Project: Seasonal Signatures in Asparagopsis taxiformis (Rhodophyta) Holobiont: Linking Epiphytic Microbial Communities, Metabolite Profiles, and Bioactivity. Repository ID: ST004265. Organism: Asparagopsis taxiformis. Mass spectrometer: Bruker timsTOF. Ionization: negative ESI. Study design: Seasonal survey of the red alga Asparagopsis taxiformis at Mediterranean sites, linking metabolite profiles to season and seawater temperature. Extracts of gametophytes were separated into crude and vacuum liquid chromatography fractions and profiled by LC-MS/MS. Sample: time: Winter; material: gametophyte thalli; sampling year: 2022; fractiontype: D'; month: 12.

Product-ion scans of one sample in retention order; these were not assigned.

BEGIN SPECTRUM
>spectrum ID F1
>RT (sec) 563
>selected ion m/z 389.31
Peak m/z  RA
327.23    1.00
END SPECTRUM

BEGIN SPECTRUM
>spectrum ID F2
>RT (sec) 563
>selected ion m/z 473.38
Peak m/z  RA
473.38    1.00
END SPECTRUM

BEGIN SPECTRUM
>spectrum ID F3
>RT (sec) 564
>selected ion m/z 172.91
Peak m/z  RA
154.95    1.00
END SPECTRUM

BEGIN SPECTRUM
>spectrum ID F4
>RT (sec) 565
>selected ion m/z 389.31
Peak m/z  RA
329.28    1.00
END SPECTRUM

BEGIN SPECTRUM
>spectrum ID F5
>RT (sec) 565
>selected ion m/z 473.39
Peak m/z  RA
219.08    0.19
473.39    1.00
END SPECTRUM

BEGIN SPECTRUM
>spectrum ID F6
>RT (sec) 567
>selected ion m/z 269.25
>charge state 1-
Peak m/z  RA
167.02    0.01
268.99    0.01
269.25    1.00
END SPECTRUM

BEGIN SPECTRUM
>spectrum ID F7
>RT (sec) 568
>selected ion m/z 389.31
Peak m/z  RA
329.29    1.00
END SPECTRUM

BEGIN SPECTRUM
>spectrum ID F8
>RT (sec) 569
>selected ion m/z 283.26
Peak m/z  RA
221.07    0.13
283.26    1.00
END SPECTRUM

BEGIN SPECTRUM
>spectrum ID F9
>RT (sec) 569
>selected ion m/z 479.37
Peak m/z  RA
126.90    1.00
END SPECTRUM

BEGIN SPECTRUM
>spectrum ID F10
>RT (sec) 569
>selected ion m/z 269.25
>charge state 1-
Peak m/z  RA
269.25    1.00
269.28    0.02
END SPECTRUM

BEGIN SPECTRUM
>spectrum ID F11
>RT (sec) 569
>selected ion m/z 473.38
Peak m/z  RA
387.28    0.11
473.39    1.00
END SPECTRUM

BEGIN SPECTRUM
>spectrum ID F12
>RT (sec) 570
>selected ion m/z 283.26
Peak m/z  RA
282.25    0.26
283.26    1.00
END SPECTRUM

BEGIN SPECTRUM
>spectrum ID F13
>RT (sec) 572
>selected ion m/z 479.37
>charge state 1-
Peak m/z  RA
421.27    1.00
END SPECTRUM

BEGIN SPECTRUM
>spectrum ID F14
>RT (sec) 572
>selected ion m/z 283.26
Peak m/z  RA
221.07    0.19
236.83    0.18
283.27    1.00
END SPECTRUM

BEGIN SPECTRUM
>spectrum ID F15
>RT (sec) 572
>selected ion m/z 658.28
Peak m/z  RA
126.91    1.00
255.24    0.92
296.22    0.48
END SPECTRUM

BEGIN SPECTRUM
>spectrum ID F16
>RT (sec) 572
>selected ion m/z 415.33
Peak m/z  RA
273.19    0.21
367.32    0.23
415.32    1.00
END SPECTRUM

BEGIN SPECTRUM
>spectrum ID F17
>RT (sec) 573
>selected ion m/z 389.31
Peak m/z  RA
329.29    1.00
END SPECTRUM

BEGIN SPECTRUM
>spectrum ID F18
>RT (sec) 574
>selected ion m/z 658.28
Peak m/z  RA
126.90    1.00
END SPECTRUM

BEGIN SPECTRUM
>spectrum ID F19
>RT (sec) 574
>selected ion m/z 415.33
Peak m/z  RA
255.23    0.14
273.19    0.29
367.32    0.11
368.32    0.14
415.33    1.00
END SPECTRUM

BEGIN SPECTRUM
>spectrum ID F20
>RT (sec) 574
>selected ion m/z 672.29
Peak m/z  RA
126.91    0.62
206.90    0.58
255.23    0.64
282.28    0.77
284.26    1.00
285.26    0.70
428.24    0.71
626.57    0.83
END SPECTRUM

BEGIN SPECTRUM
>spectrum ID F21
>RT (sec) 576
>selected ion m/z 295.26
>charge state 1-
Peak m/z  RA
295.26    1.00
END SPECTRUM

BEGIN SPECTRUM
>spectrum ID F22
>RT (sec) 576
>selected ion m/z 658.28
Peak m/z  RA
255.24    1.00
END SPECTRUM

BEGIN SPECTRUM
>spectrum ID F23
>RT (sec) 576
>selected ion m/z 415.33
Peak m/z  RA
241.18    0.30
242.18    0.16
273.19    0.13
367.32    0.22
415.32    1.00
END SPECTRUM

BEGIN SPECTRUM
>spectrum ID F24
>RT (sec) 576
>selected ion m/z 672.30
Peak m/z  RA
126.90    0.36
282.28    0.49
284.26    1.00
428.23    0.59
END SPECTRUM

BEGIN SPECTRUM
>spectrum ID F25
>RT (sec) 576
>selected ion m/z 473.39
Peak m/z  RA
473.38    1.00
END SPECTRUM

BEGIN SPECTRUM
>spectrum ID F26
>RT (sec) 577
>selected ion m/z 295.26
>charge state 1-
Peak m/z  RA
221.16    0.03
295.27    1.00
END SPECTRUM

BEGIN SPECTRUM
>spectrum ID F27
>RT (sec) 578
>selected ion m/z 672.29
Peak m/z  RA
126.90    0.35
284.26    1.00
285.26    0.33
337.27    0.30
448.24    0.38
468.26    0.40
611.33    0.30
627.57    0.35
END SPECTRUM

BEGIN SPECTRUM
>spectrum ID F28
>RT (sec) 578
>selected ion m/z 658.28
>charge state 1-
Peak m/z  RA
255.24    1.00
284.26    0.69
512.24    0.54
611.33    0.58
END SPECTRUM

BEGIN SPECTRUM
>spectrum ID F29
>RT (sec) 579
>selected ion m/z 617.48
Peak m/z  RA
126.91    0.36
299.21    0.18
363.18    1.00
364.19    0.22
531.37    0.89
531.40    0.27
532.38    0.38
601.45    0.54
602.46    0.31
603.45    0.30
END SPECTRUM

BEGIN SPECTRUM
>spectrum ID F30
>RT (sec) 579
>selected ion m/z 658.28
Peak m/z  RA
145.03    0.98
284.26    1.00
END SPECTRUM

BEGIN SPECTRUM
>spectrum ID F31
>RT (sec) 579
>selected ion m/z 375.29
Peak m/z  RA
281.25    1.00
END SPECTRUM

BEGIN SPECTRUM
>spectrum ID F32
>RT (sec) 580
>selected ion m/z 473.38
Peak m/z  RA
219.09    0.49
473.39    1.00
END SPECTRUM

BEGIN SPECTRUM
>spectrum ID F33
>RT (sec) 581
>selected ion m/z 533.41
Peak m/z  RA
126.90    0.21
387.28    0.04
457.35    0.05
473.38    1.00
474.39    0.40
475.38    0.11
533.35    0.12
END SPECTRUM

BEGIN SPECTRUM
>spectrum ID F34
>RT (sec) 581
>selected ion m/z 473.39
Peak m/z  RA
219.09    0.13
473.37    0.14
473.39    1.00
END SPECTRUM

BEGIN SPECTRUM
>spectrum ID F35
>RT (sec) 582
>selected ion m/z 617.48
Peak m/z  RA
363.18    0.37
364.18    0.15
531.37    0.23
532.39    0.16
533.37    0.15
601.45    1.00
602.45    0.17
617.49    0.34
END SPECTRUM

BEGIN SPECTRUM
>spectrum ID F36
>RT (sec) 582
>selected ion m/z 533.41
Peak m/z  RA
126.91    0.17
162.95    0.07
473.30    0.06
473.39    1.00
474.39    0.44
475.38    0.09
475.39    0.08
533.36    0.09
END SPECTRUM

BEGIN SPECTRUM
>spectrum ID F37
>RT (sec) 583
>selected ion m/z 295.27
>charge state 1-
Peak m/z  RA
295.21    0.02
295.26    1.00
END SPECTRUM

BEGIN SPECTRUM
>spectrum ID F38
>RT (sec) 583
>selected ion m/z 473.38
Peak m/z  RA
457.35    0.19
473.38    1.00
END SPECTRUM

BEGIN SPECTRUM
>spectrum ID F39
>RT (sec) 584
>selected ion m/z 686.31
Peak m/z  RA
126.91    0.34
312.29    0.60
641.58    1.00
642.57    0.20
END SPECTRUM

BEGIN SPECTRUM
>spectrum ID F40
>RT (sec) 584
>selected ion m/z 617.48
Peak m/z  RA
186.04    0.19
203.57    0.19
214.89    0.18
363.19    0.62
364.18    0.18
531.37    1.00
532.38    0.27
601.45    0.54
602.45    0.24
617.48    0.42
END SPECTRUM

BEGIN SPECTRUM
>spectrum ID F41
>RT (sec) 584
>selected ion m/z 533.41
Peak m/z  RA
126.90    0.17
473.38    1.00
474.39    0.32
475.39    0.10
533.36    0.07
END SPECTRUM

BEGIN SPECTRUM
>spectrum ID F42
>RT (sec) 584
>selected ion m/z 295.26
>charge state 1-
Peak m/z  RA
259.64    0.03
295.26    1.00
END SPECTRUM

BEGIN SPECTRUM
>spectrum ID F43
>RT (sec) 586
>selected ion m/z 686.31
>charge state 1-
Peak m/z  RA
312.29    0.76
313.29    0.20
456.27    0.31
641.57    1.00
642.58    0.53
END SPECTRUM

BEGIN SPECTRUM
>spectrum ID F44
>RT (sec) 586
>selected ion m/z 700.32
Peak m/z  RA
312.29    1.00
313.29    0.13
313.30    0.07
456.27    0.10
476.28    0.10
477.28    0.08
496.28    0.24
516.29    0.09
641.57    0.41
642.58    0.10
END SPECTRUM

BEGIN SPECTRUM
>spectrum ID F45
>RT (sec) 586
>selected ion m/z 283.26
Peak m/z  RA
282.25    0.19
283.26    1.00
END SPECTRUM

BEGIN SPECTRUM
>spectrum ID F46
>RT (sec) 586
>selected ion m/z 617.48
Peak m/z  RA
126.91    0.23
214.89    0.64
363.18    1.00
364.19    0.29
531.37    0.82
532.37    0.30
601.45    0.90
602.45    0.25
617.48    0.21
END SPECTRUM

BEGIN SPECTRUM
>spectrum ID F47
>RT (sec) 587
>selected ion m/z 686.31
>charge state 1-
Peak m/z  RA
126.91    0.66
312.27    0.22
312.29    1.00
313.30    0.39
476.28    0.25
477.28    0.24
496.28    0.57
641.58    0.83
642.58    0.52
END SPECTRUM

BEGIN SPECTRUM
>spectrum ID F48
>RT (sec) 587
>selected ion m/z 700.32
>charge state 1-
Peak m/z  RA
216.99    0.07
305.00    0.08
312.29    1.00
313.29    0.22
456.27    0.06
476.28    0.17
496.28    0.11
516.28    0.24
641.57    0.21
642.57    0.07
END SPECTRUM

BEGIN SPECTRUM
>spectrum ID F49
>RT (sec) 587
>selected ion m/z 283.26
Peak m/z  RA
283.26    1.00
END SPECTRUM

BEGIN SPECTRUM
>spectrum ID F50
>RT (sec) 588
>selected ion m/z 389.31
Peak m/z  RA
329.29    1.00
END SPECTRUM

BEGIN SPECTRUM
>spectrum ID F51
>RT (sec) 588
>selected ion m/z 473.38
Peak m/z  RA
387.27    0.20
473.38    1.00
END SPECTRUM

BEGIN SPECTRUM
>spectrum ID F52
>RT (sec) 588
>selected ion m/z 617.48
Peak m/z  RA
126.91    0.43
144.99    0.27
363.18    1.00
364.19    0.63
531.37    0.85
532.38    0.35
533.37    0.25
601.45    0.99
602.45    0.80
617.48    0.31
END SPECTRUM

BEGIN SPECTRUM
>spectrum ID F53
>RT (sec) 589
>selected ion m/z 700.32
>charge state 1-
Peak m/z  RA
305.00    0.06
312.29    1.00
313.29    0.29
456.27    0.10
476.28    0.19
496.28    0.13
497.29    0.07
516.29    0.11
540.27    0.08
641.58    0.19
END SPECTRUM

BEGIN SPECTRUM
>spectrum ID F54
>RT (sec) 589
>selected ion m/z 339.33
Peak m/z  RA
339.31    0.14
339.33    1.00
END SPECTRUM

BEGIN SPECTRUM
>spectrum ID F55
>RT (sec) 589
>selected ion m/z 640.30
Peak m/z  RA
161.10    1.00
255.23    0.88
END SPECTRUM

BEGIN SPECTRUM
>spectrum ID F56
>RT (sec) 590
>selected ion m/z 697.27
Peak m/z  RA
126.91    0.51
312.29    1.00
436.26    0.38
456.27    0.39
476.28    0.38
697.27    0.76
END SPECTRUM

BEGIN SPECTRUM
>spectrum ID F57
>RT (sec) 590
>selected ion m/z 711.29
Peak m/z  RA
260.84    0.35
711.29    1.00
END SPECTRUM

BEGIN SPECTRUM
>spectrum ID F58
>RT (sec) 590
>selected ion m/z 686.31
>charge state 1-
Peak m/z  RA
123.03    0.22
223.99    0.17
312.29    1.00
313.29    0.17
391.02    0.17
456.27    0.21
476.28    0.26
516.29    0.18
641.57    0.49
642.58    0.21
END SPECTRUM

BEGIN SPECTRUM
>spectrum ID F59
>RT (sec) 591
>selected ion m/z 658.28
Peak m/z  RA
126.90    0.32
258.84    0.63
284.26    0.49
312.29    1.00
448.24    0.31
END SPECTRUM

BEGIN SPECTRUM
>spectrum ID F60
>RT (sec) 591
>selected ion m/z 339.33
Peak m/z  RA
339.33    1.00
END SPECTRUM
